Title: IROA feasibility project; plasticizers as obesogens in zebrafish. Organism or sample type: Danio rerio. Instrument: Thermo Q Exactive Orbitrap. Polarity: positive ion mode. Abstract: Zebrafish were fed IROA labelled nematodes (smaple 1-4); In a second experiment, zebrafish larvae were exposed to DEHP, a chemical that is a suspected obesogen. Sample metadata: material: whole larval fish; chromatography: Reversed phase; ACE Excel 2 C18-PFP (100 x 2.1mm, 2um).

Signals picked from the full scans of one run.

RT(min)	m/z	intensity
8.83	341.193	4.7e4
8.83	99.014	7.9e4
8.84	329.157	3.8e5
8.84	345.130	6.5e4
8.85	313.162	1.7e5
8.85	324.200	7.1e4
8.85	206.081	6.8e4
8.87	285.130	1.5e5
8.87	197.115	5.8e4
8.87	211.133	5.0e4
8.88	251.126	8.3e4
8.88	202.144	5.3e4
8.89	89.507	1.8e5
8.90	245.137	1.6e5
8.90	171.565	6.1e4
8.90	227.128	4.5e4
8.91	295.114	4.3e4
8.91	345.152	7.0e4
8.92	83.517	7.6e4
8.92	297.130	4.5e4
8.92	179.063	8.9e4
8.92	182.190	5.5e4
8.93	341.157	1.5e5
8.93	269.135	6.0e4
8.94	217.107	2.6e5
8.94	90.549	9.0e4
8.94	234.133	6.8e4
8.94	287.088	5.2e4
8.94	294.190	4.7e4
8.94	266.160	6.0e4
8.94	293.135	5.5e4
8.94	83.037	6.1e4
8.94	70.514	4.6e4
8.95	253.177	1.2e5
8.95	83.517	6.7e4
8.96	195.174	4.8e4
8.96	177.164	4.8e4
8.96	331.208	1.3e5
8.96	343.172	5.4e4
8.97	365.119	9.2e4
8.97	90.503	8.7e4
8.98	285.130	1.8e5
8.98	309.226	1.5e5
8.98	90.550	6.6e4
8.98	102.062	6.5e4
8.99	153.054	1.7e5
9.00	129.127	1.2e5
9.01	90.502	7.0e4
9.02	363.237	6.2e4
9.02	73.532	6.8e4
9.02	225.112	5.0e4
9.03	345.227	1.0e5
9.03	221.609	9.7e4
9.03	83.517	7.4e4
9.04	102.006	9.2e4
9.04	207.158	3.0e5
9.04	229.141	1.7e5
9.04	224.185	1.1e5
9.04	218.984	4.8e4
9.05	83.536	7.9e4
9.06	329.156	3.9e5
9.06	89.507	2.0e5
9.07	91.024	1.8e5
9.07	380.265	5.3e4
9.08	89.507	1.9e5
9.08	73.532	6.7e4
9.08	218.138	9.6e4
9.08	223.093	4.9e4
9.09	201.112	6.8e4
9.09	343.171	6.1e4
9.09	177.127	6.0e4
9.10	183.102	1.3e5
9.10	131.534	4.6e4
9.11	89.507	1.8e5
9.11	73.532	5.8e4
9.12	90.507	7.3e4
9.12	363.236	4.8e4
9.12	399.199	7.1e4
9.12	90.507	7.5e4
9.12	183.065	5.1e4
9.13	89.507	1.8e5
9.15	277.104	9.3e4
9.15	99.014	6.8e4
9.15	248.111	5.3e4
9.15	272.148	4.8e4
9.15	236.110	5.8e4
9.15	255.121	4.6e4
9.15	256.129	1.0e5
9.16	329.156	3.5e5
9.16	82.022	1.9e5
9.16	244.128	1.3e5
9.16	113.059	7.5e4
9.16	202.122	7.2e4
9.16	83.037	5.7e4
9.16	83.517	6.9e4
9.18	83.037	4.6e4
9.18	387.198	1.1e5
9.19	269.135	8.8e4
9.19	89.507	1.9e5
9.19	177.127	1.8e5
9.19	345.152	9.0e4
9.19	90.521	8.1e4
9.20	265.082	1.1e5
9.20	102.007	9.1e4
9.20	321.144	4.8e4
9.21	227.128	5.1e4
9.21	90.506	5.9e4
9.22	102.063	8.3e4
9.22	199.130	7.8e4
9.22	90.550	6.4e4
9.22	177.148	6.1e4
9.22	97.534	5.0e4
9.23	219.138	6.7e4
9.23	89.507	1.9e5
9.23	277.141	5.2e4
9.23	143.551	3.1e5
9.23	139.111	4.7e4
9.24	125.096	3.3e5
9.24	268.085	8.6e4
9.24	153.091	7.8e4
9.24	175.573	5.8e4
9.24	143.106	1.1e5
9.24	134.546	7.2e4
9.24	211.094	7.1e4
9.24	251.185	5.2e4
9.25	293.076	5.0e4
9.26	339.140	5.6e4
9.26	90.548	8.6e4
9.28	102.061	9.0e4
9.29	155.106	1.1e5
9.29	127.112	8.9e4
9.30	279.120	2.4e5
9.30	274.165	1.3e5
9.30	109.101	1.2e5
9.30	195.099	7.7e4
9.30	147.062	6.2e4
9.30	173.117	6.2e4
9.30	257.137	5.6e4
9.30	302.195	4.8e4
9.32	90.506	6.5e4
9.32	295.095	4.5e4
9.32	287.233	7.3e4
9.33	90.503	8.6e4
9.33	83.517	7.6e4
9.35	186.027	7.4e4
9.35	70.514	4.7e4
9.35	205.059	6.6e4
9.35	83.517	7.4e4
9.36	89.507	1.8e5
9.36	144.559	1.5e5
9.36	267.120	8.2e4
9.36	113.017	5.0e4
9.37	130.522	5.5e4
9.37	236.185	3.5e5
9.37	73.065	2.2e5
9.38	156.067	1.2e5
9.38	222.170	1.0e5
9.38	89.507	1.9e5
9.38	201.112	9.1e4
9.38	73.532	6.8e4
9.38	135.554	6.1e4
9.39	83.517	6.9e4
9.39	90.507	5.6e4
9.39	256.169	4.5e4
9.40	82.022	2.0e5
9.40	73.532	6.6e4
9.41	251.124	1.2e5
9.42	251.162	1.7e5
9.42	211.169	7.5e4
9.42	90.549	8.0e4
9.43	195.137	4.6e4
9.44	83.517	6.9e4
9.45	262.165	7.2e4
9.46	267.120	2.2e5
9.46	127.075	6.2e4
9.47	110.522	1.4e5
9.47	384.295	8.5e4
9.47	90.507	5.3e4
9.48	216.159	1.5e5
9.48	198.149	1.1e5
9.48	73.532	8.1e4
9.48	389.251	6.9e4
9.48	183.102	5.0e4
9.49	185.023	1.9e5
9.49	345.227	9.8e4
9.49	367.269	6.7e4
9.49	89.507	1.9e5
9.49	239.125	1.2e5
9.50	102.006	9.8e4
9.50	103.037	6.8e4
9.51	184.115	7.8e4
9.51	327.217	5.4e4
9.52	141.091	1.1e5
9.53	99.014	7.1e4
9.53	90.548	9.1e4
9.53	90.507	6.1e4
9.54	83.517	7.9e4
9.54	90.504	7.5e4
9.55	214.122	4.7e4
9.56	82.022	2.0e5
